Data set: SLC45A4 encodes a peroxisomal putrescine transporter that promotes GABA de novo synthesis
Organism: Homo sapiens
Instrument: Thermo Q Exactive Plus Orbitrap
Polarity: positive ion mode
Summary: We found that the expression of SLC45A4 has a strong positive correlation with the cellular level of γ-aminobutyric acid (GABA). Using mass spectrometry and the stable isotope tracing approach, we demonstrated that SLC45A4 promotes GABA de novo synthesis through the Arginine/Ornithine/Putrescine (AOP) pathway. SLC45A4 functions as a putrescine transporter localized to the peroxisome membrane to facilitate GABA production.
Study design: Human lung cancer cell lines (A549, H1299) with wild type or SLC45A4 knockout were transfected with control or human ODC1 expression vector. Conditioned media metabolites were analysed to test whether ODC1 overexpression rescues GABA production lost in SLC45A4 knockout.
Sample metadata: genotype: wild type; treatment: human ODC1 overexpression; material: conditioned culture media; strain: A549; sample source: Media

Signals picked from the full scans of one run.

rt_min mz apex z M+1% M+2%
6.18 591.951 1.0e6 - - -
6.18 621.474 5.8e5 - - -
6.18 715.457 3.9e5 2 52 -
6.18 680.992 3.6e5 - - -
6.18 907.981 3.6e5 - - -
6.18 613.964 3.4e5 - - -
6.18 567.990 4.3e6 - - -
6.18 649.992 2.1e6 - - -
6.18 353.006 1.7e6 - - -
6.18 925.022 1.4e6 1 24 -
6.18 434.984 1.0e6 1 11 -
6.18 598.989 9.8e5 - - -
6.18 560.982 7.7e5 1 13 -
6.18 796.958 6.8e5 1 20 -
6.18 524.953 6.8e5 - - -
6.18 606.956 6.6e5 - - -
6.18 837.959 5.3e5 - - -
6.18 813.999 4.9e5 - - -
6.18 337.989 4.5e5 - - -
6.18 770.963 4.2e5 - - -
6.18 572.963 4.1e5 - - -
6.18 785.479 3.4e5 - - -
6.18 490.960 3.3e5 - - -
6.18 633.453 3.3e5 - - -
6.18 666.000 3.0e5 - - -
6.18 911.006 3.0e5 - - -
6.18 132.003 2.4e5 - - -
6.18 779.917 2.3e5 - - -
6.19 104.993 2.6e8 - - -
6.19 268.998 2.3e8 1 7 1
6.19 186.995 2.2e8 1 5 -
6.19 351.001 9.6e7 - - -
6.19 292.959 1.9e7 - - -
6.19 679.013 1.1e7 - - -
6.19 434.008 7.0e6 - - -
6.19 456.966 6.7e6 1 10 -
6.19 761.016 5.3e6 - - -
6.19 784.977 3.8e6 1 18 -
6.19 598.014 3.1e6 1 24 -
6.19 527.490 1.4e6 - - -
6.19 539.973 1.3e6 - - -
6.19 644.932 1.2e6 1 12 -
6.19 948.984 1.2e6 - - -
6.19 673.954 1.1e6 - - -
6.19 726.936 1.1e6 - - -
6.19 714.955 9.9e5 1 21 -
6.19 485.987 9.8e5 - - -
6.19 755.957 9.4e5 - - -
6.19 704.954 9.1e5 - - -
6.19 747.001 8.9e5 - - -
6.19 786.955 7.5e5 - - -
6.19 650.494 6.3e5 - - -
6.19 703.476 5.2e5 - - -
6.19 867.983 4.9e5 - - -
6.19 829.003 4.7e5 - - -
6.19 950.961 4.5e5 - - -
6.19 720.015 4.2e5 - - -
6.19 578.961 4.1e5 - - -
6.19 868.957 3.9e5 - - -
6.19 416.987 3.9e5 - - -
6.19 756.457 3.9e5 - - -
6.19 763.022 3.9e5 - - -
6.19 695.967 3.8e5 - - -
6.19 852.965 3.7e5 - - -
6.19 501.995 3.6e5 - - -
6.19 724.988 3.3e5 - - -
6.19 854.999 3.1e5 - - -
6.19 666.946 2.8e5 - - -
6.19 773.498 2.7e5 - - -
6.19 838.461 2.6e5 - - -
6.19 672.005 2.6e5 - - -
6.19 867.481 2.5e5 - - -
6.19 622.976 2.4e5 - - -
6.19 993.009 2.3e5 - - -
6.19 165.013 1.3e6 - - -
6.19 580.471 7.3e5 - - -
6.19 685.934 7.3e5 - - -
6.19 278.944 6.8e5 - - -
6.19 419.992 4.8e5 - - -
6.19 890.941 4.6e5 - - -
6.19 376.967 3.1e5 - - -
6.19 788.935 2.7e5 - - -
6.19 960.964 2.5e5 - - -
6.19 847.991 2.3e5 - - -
6.20 146.019 1.9e7 - - -
6.20 517.990 6.2e5 - - -
6.20 767.937 6.0e5 - - -
6.20 144.985 5.6e5 - - -
6.20 170.978 3.3e5 - - -
6.20 902.921 2.7e5 - - -
6.20 748.948 2.4e5 - - -
6.20 934.966 2.3e5 - - -
6.21 497.967 2.1e6 - - -
6.21 615.912 2.4e5 - - -
6.21 228.992 2.3e5 - - -
6.21 83.061 1.3e6 - - -
6.22 105.043 2.2e6 - - -
6.22 472.997 6.5e5 - - -
6.22 527.976 4.5e5 - - -
6.22 820.918 2.4e5 - - -
6.22 622.951 1.3e6 - - -
6.22 227.991 8.2e5 - - -
6.22 496.958 6.0e5 - - -
6.22 498.956 3.1e5 - - -
6.22 656.913 3.0e5 - - -
6.22 510.449 2.9e5 - - -
6.22 580.958 2.5e5 - - -
6.23 562.930 9.0e5 - - -
6.23 398.924 8.3e5 - - -
6.23 414.955 5.7e5 - - -
6.23 624.930 4.3e5 - - -
6.23 294.963 3.6e5 - - -
6.23 551.938 2.8e5 - - -
6.24 518.966 1.2e6 - - -
6.24 436.963 3.9e5 - - -
6.24 508.990 3.4e5 - - -
6.24 140.068 3.1e6 - - -
6.24 480.927 9.0e5 - - -
6.25 104.959 6.9e5 - - -
6.25 186.915 4.2e5 - - -
6.25 187.075 2.6e5 - - -
6.26 250.949 3.3e6 1 5 -
6.26 332.952 1.3e6 - - -
6.26 106.997 8.7e5 - - -
6.26 294.939 7.6e5 - - -
6.26 542.928 4.5e5 - - -
6.26 520.945 3.8e5 - - -
6.26 706.933 3.1e5 - - -
6.27 128.954 2.6e7 - - -
6.27 210.957 1.7e6 - - -
6.27 376.942 1.3e6 - - -
6.27 365.136 7.5e5 - - -
6.27 106.972 6.9e5 - - -
6.27 460.924 3.3e5 - - -
6.27 378.921 3.0e5 - - -
6.27 133.982 1.1e6 - - -
6.28 272.957 3.9e5 - - -
6.28 317.208 2.3e5 - - -
6.29 144.985 3.8e5 - - -
6.29 337.104 5.6e5 - - -
6.30 173.078 2.9e6 1 8 -
6.30 316.921 9.0e5 - - -
6.30 261.110 5.6e5 - - -
6.30 106.997 5.6e5 - - -
6.30 245.100 3.8e5 - - -
6.31 215.125 8.0e5 1 11 -
6.31 139.011 4.0e5 - - -
6.31 171.063 3.4e5 - - -
6.31 217.105 2.1e6 - - -
6.31 201.073 6.0e5 - - -
6.31 219.110 2.7e5 - - -
6.33 273.167 3.1e5 - - -
6.33 215.089 3.0e5 - - -
6.34 203.223 2.7e6 1 12 -
6.34 234.918 1.2e6 - - -
6.34 296.918 5.0e5 - - -
6.34 318.900 4.8e5 - - -
6.34 274.910 4.4e5 - - -
6.34 380.900 3.3e5 - - -
6.35 168.946 1.1e6 - - -
6.35 151.197 6.7e5 - - -
6.36 146.165 1.5e7 1 0 -
6.36 152.203 2.6e6 1 8 -
6.36 150.179 5.0e5 - - -
6.37 147.169 1.1e6 1 5 -
6.37 129.139 9.7e5 - - -
6.40 152.203 2.6e6 1 4 -
6.40 112.112 4.0e5 - - -
6.56 176.139 3.6e5 1 9 -
6.58 132.077 1.1e6 - - -
6.60 132.066 4.1e6 1 6 -
6.61 86.061 3.5e5 - - -
6.64 90.055 3.2e5 - - -
6.64 162.907 2.9e5 - - -
6.68 175.001 2.8e5 - - -
6.68 199.001 2.0e6 - - -
6.73 200.997 7.8e5 - - -
6.78 151.109 1.2e6 - - -
6.80 139.061 2.3e5 - - -
6.81 162.112 4.2e5 1 8 -
6.84 106.087 2.3e5 - - -
6.85 114.103 3.0e5 - - -
6.86 194.102 2.7e5 - - -
6.88 165.051 6.7e5 - - -
6.88 194.118 4.3e5 - - -
6.88 129.066 4.2e5 - - -
6.88 222.055 2.5e5 - - -
6.90 200.023 5.1e5 1 8 -
6.91 181.028 2.4e6 - - -
6.91 140.002 5.1e5 - - -
6.91 241.050 3.6e5 - - -
6.95 120.066 1.5e6 1 5 -
6.96 187.058 2.4e5 - - -
6.99 571.932 1.4e6 1 20 -
6.99 554.906 1.2e6 1 19 5
6.99 537.878 3.1e5 1 19 -
6.99 569.937 2.7e5 - - -
6.99 552.910 2.3e5 - - -
7.01 102.055 3.0e5 - - -
7.03 383.204 1.4e6 - - -
7.07 384.207 2.8e5 - - -
7.21 181.994 5.8e5 - - -
7.29 365.106 3.9e5 1 13 -
7.41 166.053 3.9e5 - - -
7.45 131.118 3.7e5 - - -
7.49 419.275 3.2e5 - - -
7.49 147.020 2.6e5 - - -
7.49 149.081 6.0e5 - - -
7.51 148.073 6.9e5 - - -
7.52 337.110 4.0e5 - - -
7.52 147.076 8.7e7 1 6 -
7.52 130.050 3.0e7 1 6 -
7.52 169.058 1.2e7 1 6 1
7.52 84.045 6.9e6 1 5 -
7.52 191.040 1.7e6 1 7 -
7.52 171.076 1.0e6 1 9 -
7.52 185.032 8.9e5 1 6 -
7.52 151.048 5.8e5 1 8 -
7.52 152.032 4.5e5 - - -
7.52 359.091 3.3e5 - - -
7.52 315.128 3.2e5 1 13 -
7.54 101.071 2.1e6 - - -
7.56 277.128 2.6e5 1 13 -
7.57 147.019 2.5e5 - - -
7.58 147.134 2.5e5 - - -
7.70 106.050 7.0e5 - - -
7.79 155.043 4.1e5 - - -
7.85 177.025 5.2e5 - - -
7.85 133.061 3.4e6 - - -
7.86 87.056 2.7e5 - - -
8.41 225.148 4.9e5 - - -
8.43 297.057 2.5e5 - - -
8.63 157.134 2.0e6 1 9 -
8.63 128.954 4.1e5 - - -
8.68 146.165 6.5e6 1 8 -
8.68 152.203 1.2e6 - - -
8.69 203.223 3.0e5 1 12 -
8.74 176.139 3.6e5 - - -
8.75 192.024 9.4e5 1 6 -
8.75 156.077 1.5e6 1 7 -
8.75 152.203 1.1e6 - - -
8.76 84.045 1.4e6 1 5 -
8.76 154.072 6.4e5 1 6 -
8.76 102.055 6.0e5 - - -
8.77 148.060 1.9e7 1 6 1
8.77 130.050 2.6e6 1 5 -
8.78 208.044 4.0e5 - - -
8.82 152.203 1.0e6 - - -
8.85 129.139 3.8e5 - - -
8.87 152.203 1.2e6 1 8 -
8.88 247.167 4.3e5 - - -
8.92 134.045 5.1e5 - - -
8.94 151.197 3.1e5 - - -
9.06 162.907 2.8e5 - - -
9.12 152.203 1.2e6 - - -
9.15 150.179 2.6e5 - - -
9.37 111.056 2.8e5 - - -
9.45 257.100 2.8e5 - - -
9.49 147.076 1.0e6 1 6 -
9.49 130.050 4.0e5 - - -
9.49 129.077 2.3e5 - - -
9.50 164.921 2.4e5 - - -
9.53 183.965 3.0e5 - - -
9.54 142.939 1.3e6 - - -
9.54 89.035 9.2e5 - - -
9.54 262.888 6.9e5 - - -
9.54 379.252 2.9e5 - - -
9.54 257.933 4.4e5 - - -
9.56 137.983 2.5e5 - - -
9.58 117.103 2.4e5 - - -
9.58 378.249 1.4e6 - - -
9.60 361.222 9.9e5 - - -
9.60 343.154 3.1e5 1 26 -
9.64 276.119 1.2e6 1 8 -
9.68 112.051 9.0e5 - - -
9.78 383.204 1.3e6 1 19 -
10.10 241.031 3.0e5 - - -
10.41 181.994 4.4e5 - - -
10.72 419.275 3.3e5 1 20 -
10.75 181.139 4.5e7 - - -
10.75 175.119 4.2e6 1 7 -
10.75 180.136 2.0e6 - - -
10.75 182.136 6.5e5 - - -
10.76 203.121 1.1e6 - - -
10.76 225.103 2.4e5 - - -
10.84 134.111 2.3e5 - - -
10.84 135.114 6.5e6 - - -
10.84 130.098 5.9e5 1 6 -
10.85 117.104 7.2e5 - - -
10.86 74.079 7.1e5 - - -
10.86 127.098 2.9e5 - - -
10.87 132.115 3.1e6 - - -
10.89 151.109 4.4e5 - - -
10.90 134.130 7.2e5 - - -
10.90 179.123 2.7e5 - - -
11.12 117.104 4.3e5 - - -
11.17 121.088 4.2e5 - - -
11.21 139.135 1.8e6 1 6 -
11.21 138.114 7.2e5 - - -
11.24 122.108 7.5e5 - - -
11.48 147.113 1.5e6 - - -
11.49 130.086 4.7e5 - - -
11.59 84.081 3.1e5 - - -
11.62 102.092 2.4e5 - - -
12.75 257.100 3.0e5 1 11 -
12.93 147.169 2.3e5 - - -
12.95 146.165 3.1e6 - - -
12.95 152.203 5.7e5 1 9 -
13.11 88.051 3.2e6 1 3 -
15.43 128.954 3.8e5 - - -
15.60 314.181 2.5e5 - - -
15.60 165.051 8.7e5 - - -
15.65 146.165 2.9e6 1 7 -
15.65 152.203 5.6e5 1 8 -
15.65 252.144 3.3e5 - - -
15.65 106.087 3.5e5 - - -
15.65 176.139 2.7e5 - - -
15.65 419.275 2.6e5 - - -
15.65 226.129 2.5e5 - - -
15.66 343.145 1.0e6 2 29 -
15.67 270.155 3.0e5 - - -
15.67 209.102 4.1e5 - - -
15.68 118.087 7.6e6 - - -
15.70 208.044 3.6e5 - - -
15.70 139.050 3.2e5 - - -
15.70 182.102 2.6e5 - - -
15.74 74.097 1.4e6 1 5 -
15.74 130.061 5.4e5 - - -
15.74 119.090 4.4e5 - - -
15.80 87.045 3.8e5 - - -
15.80 210.134 3.1e5 - - -
15.81 142.948 5.5e5 - - -
15.81 134.081 3.5e5 - - -
15.81 186.062 3.5e5 - - -
15.81 144.040 2.4e5 - - -
15.82 104.071 6.0e5 - - -
15.82 148.097 2.5e5 - - -
15.85 116.071 4.0e5 - - -
15.89 156.077 4.3e5 - - -
15.93 122.081 1.6e6 - - -
15.97 136.062 4.1e5 - - -
16.10 217.107 3.1e5 - - -
16.23 312.253 1.3e6 - - -
16.23 340.248 5.0e5 - - -
16.47 156.040 4.4e5 - - -
16.64 313.257 2.5e5 - - -
16.68 89.060 3.1e5 - - -
16.72 166.107 4.7e5 - - -
16.74 123.055 2.7e5 - - -
16.80 300.202 7.7e5 - - -
16.80 212.149 6.8e5 - - -
16.85 131.070 2.5e5 - - -
16.86 327.141 4.2e5 - - -
16.92 151.097 3.2e6 - - -
16.98 133.086 2.3e5 - - -
17.14 88.076 5.2e5 - - -
17.35 388.254 3.3e5 - - -
17.35 245.150 2.7e5 1 12 -
17.38 168.123 1.4e6 - - -
17.38 344.228 5.3e5 1 16 -
17.48 133.097 3.0e5 - - -
17.49 175.097 3.0e5 - - -
17.57 88.051 1.6e6 - - -
17.76 196.126 3.1e5 - - -
17.83 228.196 2.7e5 - - -
17.86 239.128 4.8e5 - - -
17.89 371.316 6.5e5 1 22 -
17.89 388.342 4.9e5 1 26 -
17.89 100.076 4.0e5 - - -
17.92 393.298 2.5e5 1 24 -
17.92 391.284 3.8e5 1 27 -
17.98 419.315 5.3e5 - - -
18.00 122.097 1.4e6 - - -
18.07 144.982 5.1e5 - - -
18.10 138.091 4.2e5 - - -
18.23 383.204 9.7e5 - - -
18.26 146.980 2.3e5 - - -
18.38 680.480 4.7e5 1 42 13
18.62 647.459 5.7e5 1 47 -
19.03 203.068 2.9e5 - - -
19.14 310.201 5.7e5 - - -
19.17 385.090 2.9e5 - - -
19.27 204.052 2.9e5 - - -
19.83 178.123 3.5e5 - - -
19.96 116.107 3.4e5 - - -
19.98 102.128 1.3e6 1 7 -
20.19 154.072 3.8e5 - - -
20.49 88.113 2.2e6 - - -
20.70 88.051 2.3e6 - - -
20.77 129.102 4.3e5 - - -
21.37 115.087 1.6e6 - - -
21.60 419.275 1.0e6 1 22 -
21.68 176.139 4.6e5 1 8 -
